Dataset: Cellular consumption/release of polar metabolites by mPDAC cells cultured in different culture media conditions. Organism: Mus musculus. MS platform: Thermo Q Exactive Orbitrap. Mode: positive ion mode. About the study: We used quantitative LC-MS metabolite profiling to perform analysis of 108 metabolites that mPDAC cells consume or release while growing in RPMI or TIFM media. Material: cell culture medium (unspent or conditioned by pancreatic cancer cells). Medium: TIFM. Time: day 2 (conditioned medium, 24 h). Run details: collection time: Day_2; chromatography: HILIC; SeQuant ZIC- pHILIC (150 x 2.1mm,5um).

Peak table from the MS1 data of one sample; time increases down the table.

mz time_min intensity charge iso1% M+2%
122.094 7.96 6.3e5 - - -
121.099 7.96 5.2e5 - - -
306.082 7.96 3.4e5 - - -
226.149 7.96 2.8e5 - - -
638.012 7.96 2.2e5 - - -
173.117 7.96 1.2e5 - - -
423.991 7.98 4.4e5 - - -
121.072 7.98 3.0e5 - - -
136.107 7.98 2.6e5 - - -
122.092 7.98 2.3e5 - - -
865.300 7.98 1.9e5 - - -
294.446 7.98 1.8e5 - - -
119.962 7.98 1.6e5 - - -
159.439 7.98 1.6e5 - - -
150.226 7.98 1.3e5 - - -
96.145 7.98 1.2e5 - - -
85.206 7.98 1.1e5 - - -
152.048 8.00 4.8e5 - - -
182.112 8.00 4.2e5 - - -
129.066 8.00 2.8e5 - - -
350.414 8.00 2.4e5 - - -
111.360 8.00 2.1e5 - - -
119.329 8.00 1.9e5 - - -
162.562 8.00 1.6e5 - - -
152.945 8.00 1.5e5 - - -
176.484 8.00 1.5e5 - - -
506.437 8.00 1.4e5 - - -
74.218 8.00 1.4e5 - - -
256.781 8.00 1.4e5 - - -
78.099 8.00 1.3e5 - - -
541.370 8.00 1.2e5 - - -
179.950 8.00 1.2e5 - - -
98.824 8.00 1.2e5 - - -
71.804 8.00 1.0e5 - - -
241.168 8.02 8.5e5 - - -
424.000 8.02 4.6e5 - - -
354.203 8.02 3.8e5 - - -
274.275 8.02 2.6e5 - - -
453.406 8.02 2.5e5 - - -
216.326 8.02 1.9e5 - - -
221.040 8.02 1.9e5 - - -
469.810 8.02 1.9e5 - - -
165.625 8.02 1.8e5 - - -
115.618 8.02 1.7e5 - - -
199.065 8.02 1.7e5 - - -
360.178 8.02 1.7e5 - - -
211.764 8.02 1.5e5 - - -
264.963 8.02 1.4e5 - - -
261.076 8.02 1.4e5 - - -
158.611 8.02 1.3e5 - - -
99.431 8.02 1.3e5 - - -
104.427 8.02 1.3e5 - - -
80.151 8.02 1.2e5 - - -
97.533 8.02 1.2e5 - - -
167.053 8.02 1.2e5 - - -
74.852 8.02 1.2e5 - - -
98.002 8.02 1.1e5 - - -
98.833 8.02 1.0e5 - - -
159.499 8.04 4.7e5 - - -
127.087 8.04 2.4e5 - - -
205.905 8.04 1.4e5 - - -
79.115 8.04 1.3e5 - - -
237.908 8.04 1.3e5 - - -
73.611 8.04 1.2e5 - - -
89.217 8.04 1.2e5 - - -
73.075 8.04 1.2e5 - - -
132.077 8.04 1.2e5 - - -
90.043 8.04 1.2e5 - - -
82.647 8.04 1.1e5 - - -
144.157 8.04 1.1e5 - - -
85.202 8.04 1.0e5 - - -
74.540 8.04 1.0e5 - - -
72.399 8.04 1.0e5 - - -
116.079 8.06 8.1e5 - - -
332.176 8.06 7.3e5 - - -
121.077 8.06 5.6e5 - - -
121.097 8.06 3.4e5 - - -
159.558 8.06 2.2e5 - - -
232.649 8.06 1.7e5 - - -
188.441 8.06 1.7e5 - - -
230.140 8.06 1.6e5 - - -
329.140 8.06 1.1e5 - - -
121.075 8.08 6.6e5 - - -
116.087 8.08 5.3e5 - - -
306.031 8.08 3.7e5 - - -
121.069 8.08 2.5e5 - - -
335.009 8.08 2.5e5 - - -
359.220 8.08 2.1e5 - - -
219.133 8.08 1.9e5 - - -
160.097 8.08 1.9e5 - - -
86.420 8.08 1.2e5 - - -
103.912 8.08 1.1e5 - - -
74.229 8.08 1.0e5 - - -
116.057 8.10 5.6e5 - - -
159.442 8.10 2.1e5 - - -
471.102 8.10 2.1e5 - - -
586.864 8.10 1.7e5 - - -
332.186 8.10 1.3e5 - - -
102.128 8.10 1.2e5 - - -
443.245 8.12 6.2e5 - - -
443.169 8.12 4.1e5 - - -
437.232 8.12 3.9e5 - - -
366.187 8.12 2.7e5 - - -
342.195 8.12 2.5e5 - - -
143.082 8.12 2.3e5 - - -
337.148 8.12 1.9e5 - - -
238.181 8.12 1.5e5 - - -
72.081 8.12 1.4e5 - - -
306.182 8.12 1.3e5 - - -
495.137 8.12 1.2e5 - - -
556.235 8.14 5.0e5 - - -
211.106 8.14 4.9e5 - - -
448.124 8.14 4.7e5 - - -
278.097 8.14 4.6e5 - - -
262.067 8.14 2.1e5 - - -
193.095 8.14 2.0e5 - - -
603.162 8.14 1.7e5 - - -
504.265 8.14 1.5e5 - - -
464.230 8.14 1.1e5 - - -
322.160 8.14 1.1e5 - - -
139.098 8.16 8.7e5 - - -
449.120 8.16 7.9e5 - - -
116.084 8.16 7.5e5 - - -
122.072 8.16 6.0e5 - - -
367.128 8.16 5.8e5 - - -
140.082 8.16 5.2e5 - - -
667.304 8.16 4.7e5 - - -
343.147 8.16 4.1e5 - - -
170.093 8.16 4.0e5 - - -
666.306 8.16 3.4e5 - - -
185.093 8.16 2.9e5 - - -
674.290 8.16 2.8e5 - - -
423.124 8.16 2.8e5 - - -
163.098 8.16 2.0e5 - - -
338.191 8.16 1.7e5 - - -
285.049 8.16 1.6e5 - - -
313.177 8.16 1.5e5 - - -
692.168 8.16 1.4e5 - - -
123.103 8.16 1.3e5 - - -
588.195 8.16 1.3e5 - - -
526.192 8.16 1.2e5 - - -
322.168 8.18 6.5e5 - - -
337.161 8.18 4.9e5 - - -
258.053 8.18 4.0e5 - - -
505.262 8.18 3.8e5 - - -
426.228 8.18 3.4e5 - - -
675.288 8.18 2.6e5 - - -
119.050 8.18 2.1e5 - - -
508.223 8.18 2.1e5 - - -
167.121 8.18 1.3e5 - - -
188.457 8.18 1.1e5 - - -
365.191 8.18 1.1e5 - - -
336.327 8.18 8.5e4 - - -
250.052 8.20 3.3e5 - - -
305.154 8.20 3.1e5 - - -
503.243 8.20 2.8e5 - - -
164.101 8.20 2.5e5 - - -
614.191 8.20 2.0e5 - - -
613.193 8.20 1.9e5 - - -
178.123 8.20 1.6e5 - - -
555.238 8.20 1.3e5 - - -
220.098 8.20 1.0e5 - - -
191.112 8.22 8.9e5 - - -
444.165 8.22 7.7e5 - - -
223.108 8.22 7.2e5 - - -
123.044 8.22 6.6e5 - - -
360.124 8.22 3.3e5 - - -
226.046 8.22 2.6e5 - - -
145.098 8.22 1.9e5 - - -
637.987 8.22 1.8e5 - - -
181.109 8.22 1.8e5 - - -
206.082 8.22 1.5e5 - - -
280.093 8.22 1.2e5 - - -
172.097 8.22 1.1e5 - - -
176.140 8.22 1.1e5 - - -
164.071 8.22 1.0e5 - - -
86.097 8.22 9.7e4 - - -
279.160 8.22 7.9e4 - - -
310.238 8.22 7.1e4 - - -
275.104 8.24 2.2e5 - - -
169.134 8.24 2.1e5 - - -
393.170 8.24 2.0e5 - - -
146.082 8.24 1.2e5 - - -
228.124 8.24 1.0e5 - - -
300.023 8.24 8.1e4 - - -
140.069 8.24 8.1e4 - - -
616.177 8.24 7.1e4 - - -
283.053 8.26 5.5e5 - - -
212.106 8.26 2.2e5 - - -
391.163 8.26 1.9e5 - - -
526.101 8.26 1.4e5 - - -
104.067 8.26 9.4e4 - - -
182.105 8.26 9.2e4 - - -
394.354 8.26 8.8e4 - - -
261.122 8.28 7.0e5 - - -
147.044 8.28 5.6e5 - - -
527.098 8.28 3.1e5 - - -
357.071 8.28 2.1e5 - - -
215.095 8.28 1.4e5 - - -
130.060 8.28 7.1e4 - - -
291.169 8.30 5.8e5 - - -
262.145 8.30 9.1e4 - - -
267.119 8.31 3.5e5 - - -
250.140 8.31 2.9e5 - - -
123.056 8.31 1.3e5 - - -
168.123 8.31 1.0e5 - - -
405.201 8.31 1.0e5 - - -
226.141 8.31 9.1e4 - - -
362.026 8.33 4.7e5 - - -
201.087 8.33 1.7e5 - - -
235.166 8.33 1.3e5 - - -
384.008 8.33 1.2e5 - - -
506.435 8.33 9.3e4 - - -
229.200 8.33 9.1e4 - - -
150.113 8.35 1.8e5 - - -
123.041 8.35 1.4e5 - - -
315.159 8.37 3.3e5 - - -
221.126 8.39 6.3e5 - - -
305.177 8.39 5.8e5 - - -
327.184 8.39 4.2e5 - - -
120.102 8.41 5.8e5 - - -
222.098 8.41 4.1e5 - - -
523.457 8.41 3.2e5 - - -
424.003 8.43 6.9e5 - - -
159.442 8.43 3.8e5 - - -
148.097 8.43 3.8e5 - - -
188.445 8.43 2.9e5 - - -
85.028 8.43 2.8e5 - - -
244.080 8.43 2.8e5 - - -
264.964 8.43 2.5e5 - - -
283.123 8.43 2.5e5 - - -
226.083 8.43 2.4e5 - - -
86.420 8.43 2.4e5 - - -
92.483 8.43 2.4e5 - - -
126.608 8.43 1.8e5 - - -
169.136 8.45 9.2e5 - - -
638.003 8.45 7.3e5 - - -
355.369 8.45 5.1e5 - - -
102.092 8.45 4.6e5 - - -
753.776 8.45 4.5e5 - - -
221.040 8.45 3.7e5 - - -
216.328 8.45 3.4e5 - - -
245.196 8.45 3.2e5 - - -
469.816 8.45 3.0e5 - - -
232.650 8.45 3.0e5 - - -
133.074 8.45 2.8e5 - - -
128.710 8.45 2.8e5 - - -
204.087 8.45 2.6e5 - - -
87.603 8.45 2.5e5 - - -
203.184 8.45 2.5e5 - - -
102.889 8.45 2.5e5 - - -
149.338 8.45 2.5e5 - - -
146.713 8.45 2.5e5 - - -
115.618 8.45 2.3e5 - - -
94.786 8.45 2.3e5 - - -
99.431 8.45 2.3e5 - - -
86.032 8.45 2.2e5 - - -
71.804 8.45 2.1e5 - - -
121.251 8.45 2.1e5 - - -
93.019 8.45 2.0e5 - - -
117.451 8.45 1.9e5 - - -
81.563 8.45 1.8e5 - - -
85.228 8.45 1.7e5 - - -
662.502 8.47 4.5e5 - - -
159.559 8.47 4.5e5 - - -
92.482 8.47 4.0e5 - - -
350.418 8.47 3.9e5 - - -
159.497 8.47 3.8e5 - - -
162.562 8.47 3.5e5 - - -
250.890 8.47 3.5e5 - - -
586.862 8.47 3.2e5 - - -
256.784 8.47 3.1e5 - - -
211.764 8.47 2.9e5 - - -
227.562 8.47 2.8e5 - - -
130.864 8.47 2.7e5 - - -
103.039 8.47 2.7e5 - - -
89.217 8.47 2.7e5 - - -
865.339 8.47 2.6e5 - - -
168.776 8.47 2.5e5 - - -
104.427 8.47 2.4e5 - - -
72.399 8.47 2.4e5 - - -
506.435 8.47 2.4e5 - - -
312.404 8.47 2.3e5 - - -
133.821 8.47 2.2e5 - - -
152.946 8.47 2.2e5 - - -
88.810 8.47 2.2e5 - - -
119.328 8.47 2.1e5 - - -
106.000 8.47 2.0e5 - - -
108.151 8.47 2.0e5 - - -
111.506 8.47 1.8e5 - - -
131.163 8.47 1.7e5 - - -
865.306 8.49 4.8e5 - - -
148.043 8.49 4.3e5 - - -
125.071 8.49 4.0e5 - - -
165.625 8.49 3.4e5 - - -
294.445 8.49 3.3e5 - - -
287.220 8.49 3.2e5 - - -
192.272 8.49 2.9e5 - - -
144.157 8.49 2.9e5 - - -
98.002 8.49 2.7e5 - - -
74.221 8.49 2.7e5 - - -
97.534 8.49 2.5e5 - - -
113.241 8.49 2.4e5 - - -
197.556 8.49 2.4e5 - - -
109.809 8.49 2.3e5 - - -
400.245 8.49 2.3e5 - - -
94.340 8.49 2.1e5 - - -
107.608 8.49 2.1e5 - - -
79.115 8.49 2.1e5 - - -
329.142 8.49 2.0e5 - - -
85.261 8.49 1.9e5 - - -
121.901 8.49 1.8e5 - - -
74.227 8.49 1.7e5 - - -
70.637 8.49 1.6e5 - - -
159.501 8.51 8.2e5 - - -
279.102 8.51 5.8e5 - - -
165.121 8.51 5.1e5 - - -
271.362 8.51 3.1e5 - - -
85.215 8.51 2.4e5 - - -
82.647 8.51 2.3e5 - - -
79.115 8.51 1.9e5 - - -
411.560 8.51 1.8e5 - - -
156.077 8.53 5.0e5 - - -
212.140 8.53 4.6e5 - - -
523.466 8.53 3.8e5 - - -
360.176 8.53 2.8e5 - - -
180.160 8.53 2.5e5 - - -
90.458 8.53 1.8e5 - - -
86.060 8.55 5.6e5 - - -
128.954 8.55 4.4e5 - - -
330.170 8.55 2.7e5 - - -
123.056 8.55 1.5e5 - - -
90.092 8.55 1.4e5 - - -
159.504 8.57 5.0e5 - - -
223.158 8.57 4.0e5 - - -
424.037 8.57 3.6e5 - - -
295.173 8.57 2.5e5 - - -
240.176 8.57 2.3e5 - - -
203.053 8.59 3.1e5 - - -
315.159 8.59 2.1e5 - - -
166.108 8.61 2.4e5 - - -
277.200 8.61 2.3e5 - - -
105.068 8.61 7.9e4 - - -
173.093 8.63 1.4e5 - - -
217.119 8.63 7.8e4 - - -
448.195 8.65 3.1e5 - - -
159.497 8.65 1.8e5 - - -
173.075 8.65 1.4e5 - - -
224.129 8.65 9.9e4 - - -
143.082 8.67 4.8e5 - - -
180.116 8.67 4.0e5 - - -
145.098 8.67 3.4e5 - - -
372.292 8.67 2.8e5 - - -
160.097 8.67 1.6e5 - - -
142.134 8.67 1.5e5 - - -
172.097 8.67 1.2e5 - - -
302.148 8.67 9.8e4 - - -
647.460 8.67 8.7e4 - - -
213.095 8.67 8.7e4 - - -
130.062 8.67 8.3e4 - - -
150.059 8.67 6.3e4 - - -
138.092 8.67 5.0e4 - - -
193.053 8.69 8.4e5 - - -
173.066 8.69 8.0e5 - - -
170.067 8.69 6.8e5 - - -
252.140 8.69 2.6e5 - - -
178.123 8.69 2.1e5 - - -
134.082 8.69 1.9e5 - - -
261.139 8.69 1.9e5 - - -
180.087 8.69 1.3e5 - - -
285.225 8.69 1.3e5 - - -
299.204 8.69 9.5e4 - - -
215.034 8.69 9.0e4 - - -
254.163 8.71 7.5e5 - - -
149.027 8.71 4.5e5 - - -
188.036 8.71 3.7e5 - - -
172.070 8.71 1.5e5 - - -
136.062 8.71 7.9e4 - - -
159.113 8.71 7.7e4 - - -
174.150 8.71 6.5e4 - - -
76.031 8.71 6.0e4 - - -
202.108 8.71 5.0e4 - - -
139.018 8.73 1.4e5 - - -
159.502 8.73 1.4e5 - - -
129.103 8.73 9.1e4 - - -
245.150 8.73 8.5e4 - - -
220.134 8.73 7.4e4 - - -
865.325 8.73 7.3e4 - - -
164.092 8.73 7.0e4 - - -
440.386 8.73 6.3e4 - - -
262.125 8.73 6.0e4 - - -
211.089 8.73 5.5e4 - - -
391.962 8.73 4.2e4 - - -
144.983 8.75 8.2e5 1 5 -
202.083 8.75 6.6e4 - - -
600.851 8.75 6.2e4 - - -
199.170 8.75 6.1e4 - - -
326.197 8.75 6.0e4 - - -
115.123 8.75 6.0e4 - - -
192.160 8.75 5.2e4 - - -
